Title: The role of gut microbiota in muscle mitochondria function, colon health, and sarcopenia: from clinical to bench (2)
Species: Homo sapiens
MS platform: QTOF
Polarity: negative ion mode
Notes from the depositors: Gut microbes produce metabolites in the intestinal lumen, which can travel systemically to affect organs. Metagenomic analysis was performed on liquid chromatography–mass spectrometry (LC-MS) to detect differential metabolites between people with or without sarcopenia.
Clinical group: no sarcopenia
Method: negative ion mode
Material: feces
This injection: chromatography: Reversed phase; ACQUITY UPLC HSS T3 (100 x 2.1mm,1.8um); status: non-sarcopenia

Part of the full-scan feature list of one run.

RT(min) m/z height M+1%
12.59 268.954 3.1e2 -
12.60 179.841 1.0e3 -
12.60 189.957 3.6e2 -
12.60 177.845 1.0e3 -
12.60 249.977 4.1e2 -
12.60 185.876 3.1e2 -
12.62 125.874 8.6e2 -
12.62 127.871 5.1e2 -
12.62 981.014 3.1e2 -
12.65 181.937 4.5e2 -
12.65 226.824 4.2e2 -
12.66 983.990 3.5e2 -
12.66 101.925 3.5e2 -
12.69 257.924 4.5e2 -
12.69 272.828 4.1e2 -
12.69 238.889 7.0e2 -
12.69 196.924 4.8e2 -
12.69 450.789 3.9e2 -
12.69 271.836 3.0e2 -
12.70 196.886 6.3e2 -
12.70 314.875 5.7e2 -
12.70 234.871 3.2e2 -
12.71 352.823 1.0e3 -
12.71 183.877 5.2e2 -
12.72 332.837 3.2e2 -
12.73 374.805 5.7e2 -
12.73 336.857 5.6e2 -
12.73 115.921 5.6e2 -
12.73 259.838 3.9e2 -
12.73 488.738 3.7e2 -
12.73 245.866 3.6e2 -
12.74 218.886 5.1e2 -
12.74 250.846 4.4e2 -
12.74 195.877 3.5e2 -
12.74 406.743 2.8e2 -
12.74 150.938 7.9e2 -
12.74 248.845 7.1e2 -
12.74 152.918 5.4e2 -
12.74 368.790 5.3e2 -
12.74 346.814 5.1e2 -
12.75 134.961 2.9e2 -
12.75 1036.989 2.8e2 -
12.76 209.903 3.0e2 -
12.77 245.843 4.9e2 -
12.77 118.942 4.2e2 -
12.77 218.905 3.9e2 -
12.77 514.892 2.9e2 -
12.78 179.882 1.1e3 -
12.79 503.701 5.2e2 -
12.79 95.952 3.7e2 -
12.79 178.951 1.2e3 -
12.79 243.844 7.8e2 -
12.79 384.760 6.3e2 -
12.79 212.900 3.9e2 -
12.80 166.910 7.8e2 -
12.80 390.772 3.9e2 -
12.81 249.838 5.6e2 -
12.81 383.756 2.8e2 -
12.82 270.829 1.0e3 -
12.82 87.926 5.1e2 -
12.82 260.873 3.3e2 -
12.83 389.769 6.9e2 -
12.83 172.881 3.9e2 -
12.83 271.836 3.5e2 -
12.84 367.788 7.7e2 -
12.84 101.925 3.2e2 -
12.87 287.831 5.3e2 -
12.88 272.827 3.1e2 -
12.89 118.942 3.0e2 -
12.89 265.918 2.7e2 -
12.90 329.842 6.6e2 -
12.91 251.845 2.8e2 -
12.91 981.015 2.8e2 -
12.92 196.924 2.3e2 -
12.93 238.886 5.1e2 -
12.94 180.831 4.7e2 -
12.97 243.844 3.9e2 -
12.97 405.828 3.7e2 -
12.97 249.835 3.4e2 -
12.98 124.891 3.4e2 -
12.98 134.894 2.6e2 -
12.99 272.888 3.2e2 -
13.00 203.857 4.8e2 -
13.00 223.822 4.3e2 -
13.04 305.797 5.9e2 -
13.04 255.232 2.8e2 -
13.04 214.880 2.7e2 -
13.06 275.824 2.9e2 -
13.06 1036.990 2.7e2 -
13.07 172.881 3.9e2 -
13.09 200.945 3.9e2 -
13.13 198.808 2.6e2 -
13.14 195.906 3.6e2 -
13.14 257.924 2.7e2 -
13.15 221.825 7.6e2 -
13.17 955.968 2.9e2 -
13.18 216.879 2.8e2 -
13.19 223.822 3.8e2 -
13.19 160.811 4.3e2 -
13.19 983.991 2.6e2 -
13.20 159.860 2.9e2 -
13.20 268.953 2.8e2 -
13.24 178.963 3.4e2 -
13.24 255.232 3.3e2 -
13.27 181.937 3.4e2 -
13.27 59.015 2.9e2 -
13.28 172.881 2.6e2 -
13.31 185.875 4.1e2 -
13.31 217.860 2.6e2 -
13.31 194.956 2.4e2 -
13.33 267.936 3.7e2 -
13.33 216.878 3.0e2 -
13.35 87.926 3.9e2 -
13.38 203.857 3.2e2 -
13.39 146.938 3.1e2 -
13.39 955.969 2.6e2 -
13.41 200.945 2.6e2 -
13.46 227.931 3.2e2 -
13.48 195.906 4.0e2 -
13.48 246.870 2.4e2 -
13.49 81.954 3.6e2 -
13.53 194.956 3.2e2 -
13.53 146.939 4.4e2 -
13.54 217.861 2.9e2 -
13.55 183.877 3.9e2 -
13.55 180.830 2.9e2 -
13.56 955.967 2.5e2 -
13.57 393.892 3.8e2 -
13.58 139.873 2.9e2 -
13.59 150.938 3.1e2 -
13.60 168.913 3.5e2 -
13.60 149.917 3.0e2 -
13.60 181.938 2.8e2 -
13.61 203.857 3.3e2 -
13.62 180.831 2.7e2 -
13.66 228.907 2.9e2 -
13.67 255.232 2.6e2 -
13.68 123.902 3.1e2 -
13.71 203.858 3.7e2 -
13.71 273.826 3.1e2 -
13.73 81.954 2.6e2 -
13.74 255.232 3.0e2 -
13.78 143.991 3.6e2 -
13.78 96.923 2.4e2 -
13.82 183.878 4.0e2 -
13.83 160.812 4.4e2 -
13.87 139.873 2.6e2 -
13.89 192.933 2.9e2 -
13.92 217.860 4.0e2 -
13.93 150.938 2.8e2 -
13.93 1036.992 2.4e2 -
